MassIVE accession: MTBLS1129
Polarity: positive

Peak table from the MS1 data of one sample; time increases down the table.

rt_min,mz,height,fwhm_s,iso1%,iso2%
9.53,151.092,2.2e3,5,-,-
9.53,785.585,2.1e3,5,-,-
9.54,284.910,3.3e3,16,-,-
9.54,230.141,3.1e3,7,-,-
9.55,759.574,4.0e3,3,-,-
9.55,577.409,2.0e3,9,26,-
9.56,175.096,2.3e3,16,-,-
9.56,167.096,2.2e3,3,-,-
9.56,357.135,3.5e3,23,-,-
9.56,152.118,3.0e3,12,-,-
9.56,215.093,2.3e3,12,-,-
9.57,176.116,2.4e3,33,-,-
9.57,190.109,3.0e3,3,-,-
9.59,810.588,2.8e3,8,-,-
9.59,166.107,7.8e3,4,-,-
9.60,538.340,2.6e3,27,24,-
9.61,280.095,2.2e3,8,-,-
9.62,625.383,3.2e3,2,-,-
9.62,781.552,3.3e3,26,-,-
9.62,806.560,2.6e3,41,-,-
9.63,177.112,2.9e3,27,-,-
9.63,218.148,2.8e3,9,-,-
9.63,140.998,2.1e3,39,-,-
9.63,178.131,2.0e3,16,-,-
9.64,190.105,2.9e3,8,-,-
9.64,145.984,2.0e3,17,-,-
9.64,357.141,3.1e3,3,-,-
9.64,664.455,2.1e3,2,-,-
9.65,620.437,3.5e3,6,-,-
9.65,245.096,2.4e3,3,-,-
9.65,229.142,8.3e3,4,-,-
9.65,494.318,3.5e3,4,-,-
9.65,126.066,2.4e3,12,-,-
9.66,664.463,2.2e3,9,-,-
9.66,151.092,2.2e3,3,-,-
9.67,191.128,2.2e3,26,-,-
9.68,338.346,2.5e3,3,-,-
9.68,235.043,2.5e3,2,-,-
9.68,176.120,2.2e3,3,-,-
9.69,620.431,3.8e3,20,-,-
9.69,537.342,7.6e3,4,-,-
9.69,190.109,3.1e3,6,-,-
9.70,229.139,8.1e3,3,-,-
9.70,280.098,2.7e3,7,-,-
9.70,153.116,2.0e3,4,-,-
9.71,248.052,3.8e3,3,-,-
9.71,301.077,2.3e3,8,-,-
9.71,176.116,2.2e3,4,-,-
9.71,235.040,2.3e3,7,-,-
9.72,247.163,2.7e3,7,-,-
9.73,189.112,3.9e3,49,-,-
9.73,133.073,2.7e3,18,-,-
9.73,155.154,2.2e3,21,-,-
9.73,215.089,2.0e3,3,-,-
9.74,758.566,6.1e3,32,-,-
9.74,236.070,4.9e3,24,-,-
9.75,220.023,6.0e3,16,-,-
9.75,538.345,2.5e3,5,31,-
9.75,669.414,2.1e3,14,-,-
9.75,338.340,2.7e3,13,-,-
9.75,218.148,2.7e3,2,-,-
9.75,301.072,2.1e3,4,-,-
9.76,165.112,4.5e3,28,-,-
9.76,230.141,2.8e3,9,-,-
9.76,810.595,3.5e3,32,-,-
9.76,126.072,2.2e3,4,-,-
9.76,428.333,2.1e3,45,-,-
9.77,582.367,2.0e3,14,-,-
9.78,620.432,3.6e3,8,-,-
9.78,664.465,2.1e3,2,-,-
9.78,175.101,2.2e3,3,-,-
9.78,151.087,2.1e3,5,-,-
9.79,100.075,2.2e3,3,-,-
9.79,577.417,2.1e3,5,-,-
9.79,151.094,2.0e3,3,-,-
9.80,280.095,2.2e3,2,-,-
9.80,538.338,2.6e3,7,-,-
9.80,664.456,2.4e3,5,-,-
9.81,126.066,2.5e3,7,-,-
9.81,301.073,2.4e3,5,-,-
9.82,413.265,4.3e3,36,-,-
9.82,151.092,2.1e3,4,-,-
9.85,236.070,5.6e3,2,-,-
9.85,191.129,2.1e3,5,-,-
9.85,153.109,2.0e3,8,-,-
9.85,139.096,3.3e3,54,-,-
9.85,761.586,3.1e3,3,-,-
9.86,230.141,2.8e3,7,-,-
9.86,759.572,2.4e3,12,-,-
9.86,784.572,2.9e3,5,-,-
9.87,98.071,2.4e3,48,-,-
9.89,166.106,8.6e3,16,-,-
9.89,229.142,8.6e3,9,-,-
9.89,357.141,3.2e3,2,-,-
9.89,248.059,3.8e3,4,-,-
9.89,582.365,2.0e3,8,-,-
9.90,406.261,2.8e3,3,-,-
9.91,177.116,2.2e3,3,-,-
9.91,577.415,2.0e3,3,-,-
9.91,245.099,2.8e3,6,-,-
9.91,151.095,2.3e3,2,-,-
9.92,190.105,3.2e3,8,-,-
9.94,167.097,2.0e3,3,-,-
9.95,784.581,2.8e3,7,-,-
9.95,191.125,2.1e3,4,-,-
9.96,248.055,3.9e3,7,-,-
9.96,235.040,2.4e3,3,-,-
9.96,171.148,2.0e3,17,-,-
9.97,218.148,3.0e3,2,-,-
9.97,406.265,3.0e3,4,-,-
9.98,338.343,2.5e3,3,-,-
9.98,190.109,2.9e3,5,-,-
9.99,808.578,4.9e3,15,-,-
9.99,133.074,2.4e3,5,-,-
10.00,245.096,2.9e3,2,-,-
10.00,310.311,7.5e3,3,-,-
10.00,100.111,3.9e3,37,-,-
10.00,302.080,2.5e3,3,-,-
10.00,382.311,2.2e3,4,-,-
10.01,784.578,3.7e3,8,28,-
10.01,230.138,3.3e3,6,-,-
10.01,538.345,2.8e3,10,-,-
10.01,147.091,2.2e3,145,-,-
10.01,832.575,2.2e3,5,-,-
10.01,786.597,4.9e3,10,-,-
10.01,620.437,3.9e3,9,43,11
10.01,625.388,3.9e3,20,40,-
10.01,761.584,3.6e3,18,-,-
10.01,247.167,3.1e3,11,-,-
10.01,177.112,2.9e3,25,-,-
10.01,151.093,2.4e3,4,-,-
10.01,175.096,2.4e3,22,-,-
10.02,190.105,2.8e3,4,-,-
10.02,664.463,2.5e3,27,44,-
10.02,126.065,2.3e3,14,-,-
10.02,280.098,2.3e3,4,-,-
10.03,810.598,3.6e3,2,-,-
10.03,195.159,2.0e3,3,-,-
10.04,215.092,2.2e3,10,-,-
10.04,620.428,3.7e3,3,-,-
10.04,809.576,2.6e3,3,-,-
10.04,191.129,2.4e3,3,-,-
10.04,271.188,2.0e3,2,-,-
10.04,788.620,1.9e3,13,-,-
10.05,158.153,2.2e3,34,-,-
10.05,133.070,2.7e3,5,-,-
10.06,354.282,2.2e3,23,-,-
10.06,247.167,4.1e3,14,-,-
10.06,301.076,2.6e3,5,-,-
10.06,669.415,2.5e3,12,-,-
10.06,533.385,2.2e3,30,-,-
10.07,245.099,3.3e3,3,-,-
10.07,781.549,2.4e3,6,-,-
10.09,810.591,4.0e3,7,45,-
10.09,248.055,4.3e3,4,-,-
10.10,133.073,2.5e3,14,-,-
10.11,191.125,2.4e3,6,-,-
10.11,126.069,2.3e3,3,-,-
10.11,220.023,6.1e3,14,15,-
10.11,338.344,2.7e3,4,35,-
10.12,357.138,3.4e3,15,-,-
10.12,235.040,2.5e3,6,-,-
10.12,786.597,4.9e3,7,45,-
10.12,230.141,3.2e3,9,-,-
10.12,215.092,2.1e3,2,-,-
10.13,664.454,2.3e3,2,-,-
10.14,245.096,2.9e3,3,-,-
10.14,582.366,2.1e3,22,27,-
10.14,576.408,5.9e3,45,-,-
10.16,218.151,3.4e3,2,-,-
10.16,220.026,5.8e3,1,-,-
10.17,245.099,3.4e3,5,-,-
10.17,357.135,3.4e3,11,23,-
10.18,122.096,2.2e3,12,-,-
10.18,582.372,2.0e3,3,-,-
10.19,271.188,2.0e3,5,-,-
10.19,808.577,6.2e3,12,-,-
10.19,669.415,2.3e3,14,44,-
10.19,175.099,2.1e3,4,-,-
10.20,538.340,2.8e3,13,28,-
10.20,248.052,3.4e3,5,-,-
10.20,176.116,2.6e3,30,-,-
10.20,191.128,2.2e3,8,-,-
10.20,151.095,2.0e3,6,-,-
10.22,235.043,2.5e3,3,-,-
10.22,784.577,2.4e3,6,-,-
10.22,220.023,5.6e3,13,-,-
10.22,786.598,4.6e3,9,-,-
10.22,98.071,2.5e3,31,-,-
10.22,215.093,2.3e3,12,-,-
10.22,271.184,2.0e3,1,-,-
10.23,488.357,4.9e3,23,-,-
10.23,620.436,4.1e3,15,45,-
10.23,428.333,2.3e3,20,37,-
10.24,808.578,5.6e3,3,-,-
10.24,761.579,3.1e3,6,-,-
10.25,783.564,4.4e3,28,49,-
10.25,761.589,3.5e3,9,-,-
10.25,190.106,3.3e3,12,-,-
10.25,230.138,2.7e3,5,-,-
10.26,126.066,2.3e3,8,-,-
10.26,245.099,3.4e3,8,-,-
10.26,147.090,2.0e3,14,-,-
10.27,406.262,3.5e3,18,-,-
10.27,248.055,3.0e3,3,-,-
10.28,218.148,3.4e3,2,-,-
10.31,218.151,3.1e3,2,-,-
10.36,126.065,2.7e3,4,-,-
10.36,247.167,3.1e3,4,25,-
10.37,218.151,3.4e3,3,-,-
10.38,357.136,3.0e3,8,34,-
10.39,338.343,2.5e3,14,-,-
10.40,784.576,2.2e3,2,-,-
10.41,247.163,4.0e3,6,-,-
10.41,620.439,3.5e3,5,-,-
10.41,761.594,2.9e3,3,-,-
10.42,248.055,3.6e3,7,-,-
10.42,406.265,3.1e3,9,-,-
10.42,230.141,2.9e3,6,-,-
10.42,215.093,2.7e3,2,-,-
10.43,220.023,5.2e3,3,-,-
10.44,271.184,2.1e3,7,-,-
10.45,226.948,5.7e3,4,-,-
10.45,357.142,2.8e3,4,29,-
10.47,155.153,2.1e3,26,-,-
10.48,494.318,3.4e3,3,-,-
10.49,137.107,7.1e3,16,-,-
10.49,178.132,2.6e3,6,-,-
10.49,312.151,2.2e3,4,-,-
10.49,164.118,6.3e3,9,-,-
10.49,152.117,5.8e3,6,-,-
10.49,147.091,3.1e3,11,-,-
10.49,135.091,2.2e3,15,-,-
10.49,203.126,2.1e3,6,-,-
10.50,274.273,3.6e3,3,-,-
10.50,310.309,7.7e3,2,-,-
10.50,316.929,6.6e3,2,-,-
10.50,167.993,5.3e3,2,-,-
10.50,318.926,3.7e3,1,-,-
10.50,302.074,2.4e3,2,-,-
10.51,620.430,4.2e3,7,-,-
10.51,174.101,2.7e3,75,-,-
10.51,193.109,2.1e3,7,-,-
10.51,100.112,7.6e3,7,-,-
10.51,149.081,6.4e3,100,-,-
10.51,133.074,3.5e3,15,-,-
10.52,126.066,2.8e3,2,-,-
10.52,180.111,2.2e3,4,-,-
10.53,127.086,2.1e3,5,-,-
10.53,139.096,4.1e3,4,-,-
10.54,280.095,2.4e3,4,-,-
10.54,354.283,2.3e3,15,-,-
10.55,171.184,2.6e3,4,-,-
10.55,215.092,2.6e3,6,-,-
10.55,190.105,4.0e3,2,-,-
10.56,234.040,7.7e3,3,-,-
10.56,444.330,3.8e3,15,-,-
10.56,488.357,5.8e3,15,27,-
10.56,312.153,2.8e3,2,-,-
10.56,128.142,2.1e3,7,-,-
10.56,357.954,2.0e3,2,-,-
10.57,301.073,6.1e3,3,-,-
10.57,337.102,3.2e3,3,-,-
10.57,428.334,3.1e3,14,38,-
10.57,472.361,3.1e3,7,-,-
10.57,254.138,8.3e3,3,-,-
10.57,620.437,8.3e3,4,37,-
10.57,316.929,5.1e3,3,-,-
10.57,437.192,3.7e3,3,-,-
10.57,188.957,2.1e3,2,-,-
10.57,188.118,2.0e3,10,-,-
10.58,326.878,7.4e3,3,-,-
10.58,123.963,7.4e3,3,-,-
10.58,191.128,6.0e3,7,-,-
10.58,62.930,5.9e3,2,-,-
10.58,177.112,5.7e3,8,-,-
10.58,333.149,4.5e3,3,-,-
10.58,271.184,4.4e3,4,-,-
10.58,517.382,3.8e3,2,-,-
10.58,175.096,3.6e3,12,-,-
10.58,179.127,3.4e3,4,-,-
10.58,379.915,3.0e3,3,-,-
10.58,203.129,2.8e3,5,-,-
10.58,318.926,2.8e3,3,-,-
10.58,64.929,2.8e3,2,-,-
10.58,463.301,2.2e3,3,-,-
10.58,530.836,2.1e3,1,-,-
10.58,693.491,2.0e3,2,-,-
10.58,162.102,7.3e3,10,-,-
10.58,207.124,6.5e3,2,-,-
10.58,295.165,5.0e3,1,-,-
10.58,879.736,4.9e3,2,-,-
10.58,190.110,4.4e3,2,-,-
10.58,441.300,3.8e3,2,27,-
10.58,515.886,3.6e3,1,-,-
10.58,583.877,3.5e3,2,-,-
10.58,719.852,3.1e3,2,-,-
10.58,192.125,2.7e3,2,-,-
10.58,671.420,2.4e3,2,-,-
10.58,168.111,2.3e3,4,-,-
10.58,122.070,2.2e3,5,-,-
10.59,206.139,8.3e3,2,-,-
10.59,838.839,6.8e3,2,-,-
10.59,664.460,6.7e3,3,-,-
10.59,213.114,6.3e3,3,-,-
10.59,294.938,4.0e3,2,-,-
10.59,708.491,3.7e3,3,-,-
10.59,692.830,2.9e3,2,-,-
10.59,918.529,6.2e3,2,-,-
10.60,866.512,6.2e3,2,-,-
10.60,974.485,8.6e3,1,-,-
10.60,529.726,8.6e3,2,-,-
10.60,800.630,8.5e3,2,-,-
10.60,611.532,8.2e3,2,-,-
10.60,738.528,8.1e3,2,-,-
10.60,520.335,7.5e3,2,-,-
10.60,828.533,7.5e3,2,-,-
10.60,399.980,7.1e3,1,-,-
10.60,801.522,6.9e3,2,-,-
10.60,500.271,6.0e3,2,-,-
10.60,360.848,4.7e3,8,-,-
10.61,492.345,8.5e3,2,-,-
10.61,395.245,8.5e3,2,-,-
10.61,421.225,8.0e3,2,-,-
10.61,549.484,7.0e3,2,-,-
10.61,427.322,6.8e3,2,-,-
10.61,462.828,6.5e3,2,-,-
10.61,159.945,6.2e3,1,-,-
10.61,102.954,4.3e3,3,-,-
10.61,379.763,8.6e3,3,-,-
10.61,576.513,8.0e3,2,-,-
10.61,599.498,6.7e3,3,-,-
10.62,265.903,8.4e3,8,-,-
10.62,625.515,7.5e3,3,-,-
10.62,471.721,7.2e3,2,-,-
10.62,480.724,7.2e3,2,-,-
10.62,370.246,7.1e3,3,-,-
10.62,300.893,7.0e3,2,-,-
10.62,325.867,5.1e3,3,-,-
10.62,463.270,6.8e3,3,-,-
10.62,173.929,6.4e3,11,-,-
10.62,467.217,4.9e3,2,75,-
10.63,108.961,7.6e3,7,-,-
10.63,217.107,5.5e3,4,-,-
10.63,284.920,5.4e3,3,-,-
10.63,91.008,3.4e3,5,-,-
10.63,117.959,7.8e3,6,-,-
10.63,213.888,6.8e3,3,-,-
10.63,245.914,6.4e3,3,-,-
10.63,294.865,4.8e3,8,-,-
10.63,100.510,4.7e3,6,-,-
10.63,204.888,4.6e3,4,-,-
10.63,213.112,3.6e3,4,-,-
10.63,206.140,3.3e3,4,-,-
10.64,156.985,8.0e3,6,-,-
10.64,149.082,7.8e3,5,-,-
10.64,209.936,7.3e3,3,-,-
10.64,266.939,6.6e3,3,-,-
10.64,296.862,5.3e3,3,-,-
10.64,69.994,5.2e3,7,-,-
10.64,227.945,3.7e3,2,-,-
10.64,195.914,3.3e3,4,-,-
10.64,88.509,3.1e3,19,-,-
10.64,127.964,8.3e3,3,-,-
10.64,201.975,6.3e3,3,-,-
10.64,259.892,6.3e3,8,-,-
10.64,166.096,5.4e3,5,-,-
10.64,293.854,4.9e3,5,-,-
10.64,229.939,3.4e3,4,-,-
10.64,286.920,2.7e3,4,-,-
10.64,177.111,2.3e3,3,-,-
10.64,358.804,2.1e3,3,-,-
10.65,382.787,3.9e3,3,-,-
10.65,229.139,3.4e3,8,-,-
10.66,99.985,4.0e3,4,-,-
10.66,305.907,2.8e3,3,-,-
10.66,339.907,2.3e3,3,-,-
10.66,84.011,2.2e3,14,-,-
10.66,136.463,6.1e3,9,-,-
10.66,138.104,2.2e3,4,-,-
10.66,164.094,2.1e3,2,-,-
10.67,56.966,5.9e3,13,-,-
10.67,250.896,3.3e3,7,-,-
10.67,304.894,3.0e3,2,-,-
10.67,233.965,2.6e3,6,-,-
10.67,246.861,2.3e3,3,-,-
10.67,325.873,5.0e3,4,-,-
10.67,217.955,4.5e3,3,-,-
10.67,344.871,3.8e3,8,-,-
10.67,170.929,2.5e3,6,-,-
10.67,119.472,2.3e3,8,-,-
10.68,127.458,4.7e3,8,-,-
10.68,215.093,3.8e3,3,-,-
10.68,494.809,3.2e3,2,-,-
10.68,257.975,3.1e3,9,-,-
10.68,318.879,2.0e3,2,-,-
10.68,89.940,6.9e3,14,-,-
10.68,73.532,6.0e3,11,-,-
10.68,128.476,3.3e3,8,-,-
10.69,189.961,7.1e3,7,-,-
